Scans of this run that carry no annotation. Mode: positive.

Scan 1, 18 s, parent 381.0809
top (> 60 %): 381.083. mid (5–25 %): 137.047 / 203.056. low (≤ 5 %): 114.065 / 134.979 / 202.108 / 234.099 / 244.079 / 248.153 / 250.061 / 270.068 / 291.067 / 326.145 / 326.914 / 345.138 / 345.173 / 347.127 / 362.148 / 363.146 / 365.944 / 378.967 / 379.121.

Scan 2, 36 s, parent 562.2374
top (> 60 %): 276.144 / 294.155. mid (5–25 %): 132.102 / 230.139 / 258.134 / 277.147 / 295.158. low (≤ 5 %): 137.047 / 161.071 / 212.128 / 248.147 / 269.088 / 296.161 / 388.111.

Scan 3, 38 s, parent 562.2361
top (> 60 %): 276.145 / 294.155. high (25–60 %): 230.139. mid (5–25 %): 132.103 / 137.046 / 212.130 / 258.134 / 277.149 / 295.157. low (≤ 5 %): 248.150 / 259.143.

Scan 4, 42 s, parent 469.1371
top (> 60 %): 442.116 / 451.125. high (25–60 %): 85.028 / 127.034 / 130.048 / 137.045 / 145.051 / 177.036 / 238.076 / 256.081 / 418.109 / 452.133 / 460.130. mid (5–25 %): 81.029 / 164.070 / 208.060 / 231.047 / 274.089 / 290.129 / 422.134 / 433.108 / 461.139.

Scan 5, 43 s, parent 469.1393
top (> 60 %): 451.132 / 460.133. high (25–60 %): 130.051 / 379.106 / 442.118 / 452.133 / 469.137. mid (5–25 %): 127.039 / 164.073 / 164.983 / 166.088 / 177.033 / 231.044 / 238.066 / 274.093 / 291.068 / 355.074 / 370.101 / 385.110 / 409.096 / 434.118 / 448.535.

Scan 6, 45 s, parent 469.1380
top (> 60 %): 451.130 / 460.131. high (25–60 %): 442.123. mid (5–25 %): 97.029 / 127.039 / 130.057 / 137.050 / 159.026 / 162.053 / 164.071 / 177.031 / 192.066 / 231.047 / 243.041 / 291.078 / 379.103 / 385.103 / 388.107 / 389.103 / 418.116 / 452.123 / 469.136.

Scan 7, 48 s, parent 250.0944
top (> 60 %): 136.062. high (25–60 %): 250.097. mid (5–25 %): 88.038 / 103.060 / 135.998 / 136.032 / 158.068 / 162.081 / 177.013 / 178.072 / 202.996 / 203.044 / 227.999 / 232.159 / 241.006 / 246.036. low (≤ 5 %): 120.076 / 128.074.

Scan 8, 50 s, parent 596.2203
top (> 60 %): 310.129 / 328.141. mid (5–25 %): 120.082 / 132.083 / 137.046 / 246.113 / 264.129 / 292.119 / 293.116 / 311.123 / 329.144. low (≤ 5 %): 91.871 / 136.063 / 159.029 / 162.091 / 211.013 / 216.979 / 229.118 / 247.121 / 269.092 / 329.050 / 594.099.

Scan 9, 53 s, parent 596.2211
top (> 60 %): 310.129. high (25–60 %): 328.142. mid (5–25 %): 120.081 / 137.043 / 264.124 / 292.119 / 293.119 / 311.135 / 329.142. low (≤ 5 %): 132.085 / 178.090 / 190.091 / 246.110 / 248.122 / 265.126 / 328.042 / 330.142.

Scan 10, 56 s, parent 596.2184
top (> 60 %): 310.130 / 328.140. mid (5–25 %): 120.079 / 137.046 / 166.085 / 246.113 / 264.123 / 269.091 / 292.118 / 311.134 / 312.138 / 329.137. low (≤ 5 %): 132.084 / 145.041 / 157.068 / 184.084 / 232.096 / 293.122 / 298.045 / 330.149 / 335.052 / 446.135.

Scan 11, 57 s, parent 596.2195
top (> 60 %): 310.129 / 328.141. mid (5–25 %): 132.083 / 137.046 / 166.087 / 178.087 / 264.121 / 292.119 / 310.089 / 311.132 / 329.137. low (≤ 5 %): 127.038 / 161.065 / 240.910 / 269.088 / 271.082 / 282.117 / 283.134 / 317.034 / 578.148.

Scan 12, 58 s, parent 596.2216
top (> 60 %): 310.131 / 328.138. high (25–60 %): 264.124. mid (5–25 %): 132.081 / 137.047 / 166.086 / 178.089 / 292.117 / 293.117 / 310.086 / 311.134 / 329.150. low (≤ 5 %): 120.079 / 133.058 / 133.090 / 162.094 / 224.042 / 264.079 / 291.678 / 292.073 / 350.125 / 425.113.

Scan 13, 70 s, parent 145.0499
top (> 60 %): 145.052. high (25–60 %): 99.043. mid (5–25 %): 84.960 / 85.048 / 100.051 / 104.053 / 120.982 / 125.989 / 127.038 / 128.985 / 137.095. low (≤ 5 %): 126.933.

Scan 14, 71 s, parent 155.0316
top (> 60 %): 155.032. mid (5–25 %): 80.993 / 110.075 / 112.028 / 126.998 / 128.085 / 130.998 / 140.008. low (≤ 5 %): 75.045.

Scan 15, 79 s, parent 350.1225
top (> 60 %): 350.122. mid (5–25 %): 85.100 / 123.046 / 133.043 / 136.071 / 154.908 / 170.049 / 180.061 / 188.062 / 191.142 / 192.985 / 201.063 / 201.184 / 219.007 / 267.129 / 268.134 / 273.152 / 276.079 / 306.138 / 315.155 / 333.121 / 348.161.

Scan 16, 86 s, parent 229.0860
top (> 60 %): 159.046 / 159.831 / 160.974 / 175.042 / 191.022 / 196.051. high (25–60 %): 79.079 / 118.978 / 145.994 / 146.942 / 166.051 / 179.026 / 182.993 / 185.060 / 186.070 / 205.006 / 225.006.

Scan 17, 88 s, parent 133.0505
top (> 60 %): 115.039. mid (5–25 %): 86.098 / 87.047 / 100.996 / 101.022 / 112.025 / 116.045 / 133.049. low (≤ 5 %): 123.008.

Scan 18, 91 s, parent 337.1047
top (> 60 %): 337.109. mid (5–25 %): 89.089 / 127.085 / 131.071 / 149.013 / 152.057 / 159.078 / 162.079 / 172.078 / 183.063 / 198.065 / 206.993 / 231.043 / 244.251 / 246.096 / 247.138 / 268.927 / 272.068 / 298.165 / 308.017 / 320.147 / 335.044.

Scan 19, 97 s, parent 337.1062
top (> 60 %): 337.106. mid (5–25 %): 97.029 / 188.072 / 189.100 / 191.055 / 220.116 / 223.049 / 231.991 / 244.957 / 245.049 / 250.034 / 261.008 / 262.022 / 265.080 / 290.007 / 291.011 / 294.059 / 297.171 / 300.103 / 301.131 / 308.006 / 332.094.

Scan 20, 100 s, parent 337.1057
top (> 60 %): 337.104. mid (5–25 %): 175.035 / 198.989 / 203.058 / 205.989 / 208.079 / 210.116 / 216.080 / 217.003 / 254.051 / 269.141 / 278.088 / 281.012 / 289.105 / 317.150 / 335.257. low (≤ 5 %): 203.004 / 235.047.

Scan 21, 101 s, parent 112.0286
top (> 60 %): 112.028. high (25–60 %): 93.024. mid (5–25 %): 75.011 / 84.013 / 88.027 / 106.029.

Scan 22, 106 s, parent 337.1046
top (> 60 %): 337.108. mid (5–25 %): 131.002 / 152.017 / 159.087 / 166.088 / 170.907 / 175.075 / 185.134 / 186.970 / 214.938 / 233.019 / 242.089 / 244.951 / 247.042 / 251.099 / 276.192 / 280.079 / 302.118 / 308.952 / 316.920 / 318.109 / 319.275.

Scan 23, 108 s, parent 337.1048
top (> 60 %): 337.104. mid (5–25 %): 113.059 / 131.070 / 142.031 / 152.058 / 155.079 / 162.971 / 164.984 / 175.088 / 179.994 / 186.129 / 188.098 / 188.923 / 192.000 / 194.993 / 242.097 / 268.909 / 271.842 / 306.070 / 319.099 / 319.132 / 335.045.

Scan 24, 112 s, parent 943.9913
top (> 60 %): 943.985. mid (5–25 %): 132.093 / 144.097 / 177.063 / 229.063 / 266.087 / 310.127 / 311.151 / 384.956 / 387.040 / 438.176 / 440.213 / 486.046 / 527.062 / 562.112 / 623.020 / 644.016 / 668.019 / 705.101 / 734.041 / 740.948 / 838.968.

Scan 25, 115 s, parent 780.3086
top (> 60 %): 276.145. high (25–60 %): 258.133. mid (5–25 %): 167.027 / 210.086 / 210.110 / 219.977 / 230.141 / 248.150 / 264.044 / 277.144 / 350.109 / 392.909 / 438.192 / 439.212 / 456.301 / 471.350 / 544.328 / 600.246 / 693.979 / 746.311 / 762.300 / 764.290.

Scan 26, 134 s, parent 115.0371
top (> 60 %): 115.038. high (25–60 %): 104.529. mid (5–25 %): 87.619 / 108.955.

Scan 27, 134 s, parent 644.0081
top (> 60 %): 644.011. mid (5–25 %): 115.034 / 136.077 / 140.069 / 145.061 / 177.093 / 241.978 / 289.022 / 382.002 / 401.421 / 420.086 / 425.061 / 438.980 / 441.095 / 474.861 / 499.088 / 525.429 / 551.060 / 552.856 / 570.051 / 578.055 / 642.191.

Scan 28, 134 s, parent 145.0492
top (> 60 %): 145.048. high (25–60 %): 84.959 / 85.027 / 127.038 / 135.032. mid (5–25 %): 83.021 / 99.046 / 100.071 / 102.968 / 109.021 / 116.948 / 118.962 / 125.986 / 131.003.

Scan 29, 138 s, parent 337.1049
top (> 60 %): 337.103. mid (5–25 %): 116.070 / 117.097 / 121.083 / 127.087 / 149.019 / 171.012 / 188.076 / 199.924 / 203.976 / 207.110 / 227.971 / 242.954 / 248.043 / 251.081 / 256.081 / 259.013 / 301.051 / 305.069 / 307.978 / 320.181 / 335.185.

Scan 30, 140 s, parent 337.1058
top (> 60 %): 337.102. mid (5–25 %): 87.047 / 87.081 / 167.025 / 174.079 / 185.090 / 186.077 / 191.020 / 207.097 / 209.064 / 212.205 / 216.150 / 222.015 / 226.913 / 252.992 / 255.123 / 261.067 / 264.007 / 264.952 / 279.060 / 287.881 / 310.054.

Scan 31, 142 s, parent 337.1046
top (> 60 %): 337.104. mid (5–25 %): 145.052 / 158.081 / 171.003 / 171.058 / 188.081 / 201.072 / 206.003 / 212.090 / 216.009 / 217.063 / 220.033 / 244.019 / 244.119 / 245.115 / 245.952 / 267.065 / 281.075 / 290.015 / 300.119 / 302.078 / 318.123.

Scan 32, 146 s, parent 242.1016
top (> 60 %): 242.101. mid (5–25 %): 113.965 / 115.033 / 128.038 / 146.958 / 160.066 / 176.035 / 180.068 / 189.084 / 195.067 / 202.061. low (≤ 5 %): 153.049 / 154.058.

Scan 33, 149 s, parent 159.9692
top (> 60 %): 84.959 / 97.968 / 115.046 / 131.061 / 132.077 / 142.063 / 149.009 / 159.971. high (25–60 %): 113.963 / 134.032 / 142.039. mid (5–25 %): 153.953.

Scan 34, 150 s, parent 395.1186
top (> 60 %): 386.110. high (25–60 %): 353.103 / 377.108. mid (5–25 %): 84.043 / 90.053 / 130.049 / 132.075 / 140.016 / 142.036 / 161.937 / 168.066 / 188.047 / 188.072 / 192.062 / 208.064 / 249.040 / 305.082 / 311.931 / 313.093 / 314.106 / 347.066 / 354.097.

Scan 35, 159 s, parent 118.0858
top (> 60 %): 118.086. mid (5–25 %): 113.965.

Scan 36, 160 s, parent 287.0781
top (> 60 %): 112.049 / 136.063. mid (5–25 %): 94.040 / 95.024 / 112.021 / 116.072 / 137.067 / 151.088 / 168.035 / 168.075 / 176.092 / 181.131 / 186.110 / 188.022 / 188.102 / 193.086 / 204.090 / 224.122 / 258.147 / 264.049 / 264.173 / 272.135.

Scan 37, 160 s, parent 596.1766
top (> 60 %): 596.175. high (25–60 %): 137.045 / 179.049 / 238.073. mid (5–25 %): 127.040 / 130.052 / 162.023 / 162.054 / 208.063 / 245.060 / 247.070 / 256.084 / 274.093 / 305.078 / 386.101 / 434.127 / 512.132 / 542.135 / 560.145 / 578.160 / 579.168 / 593.193.

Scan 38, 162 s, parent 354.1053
top (> 60 %): 222.063. high (25–60 %): 136.064 / 162.043 / 204.051. mid (5–25 %): 97.029 / 111.038 / 129.063 / 137.067 / 149.009 / 152.055 / 180.057 / 181.126 / 188.074 / 216.116 / 251.102 / 272.035 / 307.157 / 328.163 / 339.826 / 344.122 / 352.151 / 354.106.

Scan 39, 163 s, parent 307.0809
top (> 60 %): 136.062 / 152.056. mid (5–25 %): 97.028 / 129.101 / 135.032 / 153.061 / 179.045 / 227.145 / 255.131 / 264.121 / 305.149. low (≤ 5 %): 105.056 / 130.067 / 153.046 / 169.059 / 225.118 / 239.046 / 260.062 / 290.159 / 291.139 / 292.128 / 307.077.

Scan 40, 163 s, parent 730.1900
top (> 60 %): 712.184. high (25–60 %): 238.071 / 243.045 / 274.091 / 713.185 / 730.197. mid (5–25 %): 140.015 / 142.032 / 177.033 / 208.058 / 215.050 / 245.060 / 256.087 / 367.150 / 382.137 / 384.076 / 421.089 / 450.115 / 550.128 / 620.153 / 628.140 / 714.189.

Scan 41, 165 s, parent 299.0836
top (> 60 %): 136.062. mid (5–25 %): 97.029 / 137.063 / 299.085. low (≤ 5 %): 297.109.

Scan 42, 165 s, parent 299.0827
top (> 60 %): 136.062. mid (5–25 %): 85.022 / 97.028 / 112.075 / 119.057 / 126.054 / 137.063 / 141.052 / 182.112 / 196.024 / 209.082 / 280.127 / 297.145 / 299.086. low (≤ 5 %): 175.041 / 177.002 / 186.123 / 210.051 / 242.066 / 246.087 / 272.089 / 281.109.

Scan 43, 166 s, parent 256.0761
top (> 60 %): 112.051. high (25–60 %): 237.122. mid (5–25 %): 113.051 / 119.037 / 120.080 / 132.081 / 135.854 / 141.093 / 148.080 / 148.114 / 148.985 / 175.125 / 176.109 / 190.062 / 191.049 / 191.124 / 192.067 / 192.104 / 195.152 / 213.126 / 221.099 / 239.064.

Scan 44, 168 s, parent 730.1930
top (> 60 %): 712.178 / 730.195. high (25–60 %): 208.062 / 274.093 / 384.117 / 628.133 / 694.173 / 713.185. mid (5–25 %): 177.033 / 181.058 / 226.061 / 238.067 / 243.049 / 245.055 / 252.075 / 404.084 / 421.077 / 423.081 / 468.133 / 658.152 / 714.190 / 727.242.

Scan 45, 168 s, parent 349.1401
top (> 60 %): 349.141. high (25–60 %): 229.103 / 258.113 / 335.182. mid (5–25 %): 102.055 / 104.051 / 130.069 / 144.078 / 184.077 / 187.069 / 188.069 / 189.975 / 206.019 / 224.086 / 230.080 / 235.130 / 277.150 / 287.157 / 306.846 / 332.100 / 341.134 / 344.780.

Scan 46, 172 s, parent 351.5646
top (> 60 %): 84.046 / 130.051 / 181.060 / 257.008 / 257.078 / 287.041. high (25–60 %): 136.934 / 154.943 / 158.090 / 188.007 / 211.075 / 224.034 / 238.050 / 250.037 / 267.136 / 271.064 / 272.050 / 280.070 / 314.048 / 320.051 / 329.055 / 349.053.

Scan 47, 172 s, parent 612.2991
top (> 60 %): 612.301. high (25–60 %): 260.126. mid (5–25 %): 155.083 / 171.114 / 238.120 / 256.129 / 335.173 / 353.182 / 458.232. low (≤ 5 %): 127.086 / 185.090 / 199.109 / 228.136 / 252.133 / 309.157 / 325.190 / 336.176 / 354.187 / 361.182 / 440.218 / 497.233 / 515.252.

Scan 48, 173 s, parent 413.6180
top (> 60 %): 356.124. high (25–60 %): 86.097 / 175.121 / 261.127 / 271.176 / 334.121 / 347.114 / 365.132. mid (5–25 %): 96.044 / 130.054 / 142.088 / 156.115 / 158.095 / 171.072 / 197.128 / 208.062 / 285.092 / 300.157 / 323.112 / 357.119 / 399.244 / 411.150.

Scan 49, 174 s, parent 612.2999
top (> 60 %): 612.301. mid (5–25 %): 136.064 / 155.082 / 171.115 / 231.061 / 238.126 / 260.124 / 261.124 / 325.197 / 335.170 / 353.183 / 471.531 / 609.216. low (≤ 5 %): 127.092 / 199.110 / 298.102 / 336.172 / 424.248 / 495.251 / 515.248 / 555.787 / 610.274.

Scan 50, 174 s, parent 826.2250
top (> 60 %): 826.228. high (25–60 %): 503.158 / 535.129. mid (5–25 %): 175.055 / 176.073 / 226.076 / 238.072 / 256.085 / 259.111 / 274.088 / 293.100 / 357.086 / 437.155 / 438.163 / 504.174 / 505.161 / 742.174 / 772.199 / 808.211. low (≤ 5 %): 130.053 / 243.045 / 601.137.

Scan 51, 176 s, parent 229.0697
top (> 60 %): 229.072. mid (5–25 %): 86.092 / 116.071 / 128.036 / 130.051 / 145.938 / 157.082 / 175.040 / 175.891 / 181.978 / 184.090 / 185.171 / 188.040 / 209.060 / 210.074 / 211.140 / 219.122. low (≤ 5 %): 119.087 / 144.067 / 145.992 / 181.951 / 210.115.

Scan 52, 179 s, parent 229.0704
top (> 60 %): 229.071. mid (5–25 %): 84.043 / 105.032 / 136.926 / 141.050 / 142.967 / 148.996 / 163.937 / 168.072 / 168.098 / 169.071 / 170.081 / 173.092 / 175.039 / 183.999 / 186.958 / 188.974 / 207.023 / 210.014 / 211.136 / 212.093 / 219.142.

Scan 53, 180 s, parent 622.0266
top (> 60 %): 622.029. mid (5–25 %): 298.096 / 540.009. low (≤ 5 %): 136.059 / 227.927 / 247.937 / 289.943 / 292.921 / 320.081 / 322.084 / 331.951 / 333.949 / 351.961 / 391.985 / 393.979 / 413.994 / 455.983 / 475.994 / 477.993 / 558.010 / 602.044 / 620.306.

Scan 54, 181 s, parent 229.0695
top (> 60 %): 229.070. high (25–60 %): 170.083. mid (5–25 %): 125.018 / 153.952 / 159.116 / 160.016 / 173.040 / 175.041 / 176.986 / 182.033 / 187.039 / 188.000 / 189.053 / 190.055 / 192.104 / 201.010 / 206.004 / 210.103 / 212.101 / 219.013.

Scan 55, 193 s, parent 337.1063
top (> 60 %): 337.107. mid (5–25 %): 83.084 / 122.068 / 129.101 / 130.046 / 147.109 / 157.059 / 171.118 / 179.097 / 193.092 / 211.149 / 227.000 / 231.043 / 263.049 / 272.136 / 317.233 / 320.084 / 323.658 / 324.847 / 327.724 / 334.791 / 335.201.

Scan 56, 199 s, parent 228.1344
top (> 60 %): 228.134. mid (5–25 %): 87.050 / 97.042 / 129.058 / 136.034 / 139.032 / 142.052 / 151.982 / 157.986 / 163.939 / 169.123 / 175.123 / 181.134 / 182.084 / 186.163 / 187.036 / 187.078 / 191.114 / 197.057 / 211.154 / 219.029 / 221.109.

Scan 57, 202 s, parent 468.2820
top (> 60 %): 468.284. high (25–60 %): 369.215. mid (5–25 %): 86.095 / 169.136 / 170.137 / 197.129 / 263.036 / 272.162 / 460.227 / 461.285 / 465.762 / 466.155. low (≤ 5 %): 110.072 / 228.104 / 310.140 / 339.156 / 429.710 / 441.219 / 460.949 / 465.250 / 465.721 / 466.251.

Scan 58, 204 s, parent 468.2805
top (> 60 %): 468.283. high (25–60 %): 369.213. mid (5–25 %): 126.055 / 169.133 / 195.115 / 197.130 / 272.161 / 370.219 / 466.246. low (≤ 5 %): 129.106 / 167.122 / 213.118 / 294.176 / 393.257 / 414.442 / 439.238 / 451.836 / 452.918 / 463.234 / 464.239 / 466.191 / 466.773.

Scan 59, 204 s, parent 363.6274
top (> 60 %): 130.050 / 132.102 / 179.047 / 299.105. high (25–60 %): 84.041 / 120.078 / 129.104 / 189.126 / 213.129 / 231.049 / 262.135 / 284.137 / 293.091 / 300.102 / 332.107 / 332.399 / 349.116 / 354.389 / 356.707 / 357.205 / 360.852 / 362.091.

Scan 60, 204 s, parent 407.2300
top (> 60 %): 120.083. high (25–60 %): 86.095 / 110.075 / 129.103 / 136.064 / 371.212 / 389.229 / 394.209. mid (5–25 %): 132.073 / 144.078 / 155.064 / 167.036 / 184.073 / 223.085 / 243.164 / 374.003 / 387.204 / 388.162 / 390.723 / 395.194 / 404.203 / 404.466.

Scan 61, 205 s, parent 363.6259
top (> 60 %): 86.096 / 130.052. high (25–60 %): 84.043 / 102.057 / 189.126 / 231.047 / 235.018 / 299.106 / 309.103 / 355.113. mid (5–25 %): 112.039 / 122.026 / 132.105 / 136.061 / 156.978 / 181.059 / 185.094 / 241.278 / 283.171 / 332.113 / 344.867 / 352.412.

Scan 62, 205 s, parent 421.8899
top (> 60 %): 146.062 / 174.060 / 409.882 / 415.891. high (25–60 %): 104.052 / 173.093 / 201.089 / 416.220. mid (5–25 %): 98.060 / 102.055 / 129.101 / 147.115 / 211.139 / 228.123 / 346.195 / 352.198 / 354.201 / 369.213 / 398.211 / 403.754 / 410.216 / 412.182.

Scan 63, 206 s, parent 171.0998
top (> 60 %): 171.100. mid (5–25 %): 112.038 / 126.028 / 147.067 / 152.997 / 165.011 / 166.007.

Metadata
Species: Mus musculus
Mass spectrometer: maXis
Treatment: poly I:C, no Streptococcus
Material: liver
Dataset: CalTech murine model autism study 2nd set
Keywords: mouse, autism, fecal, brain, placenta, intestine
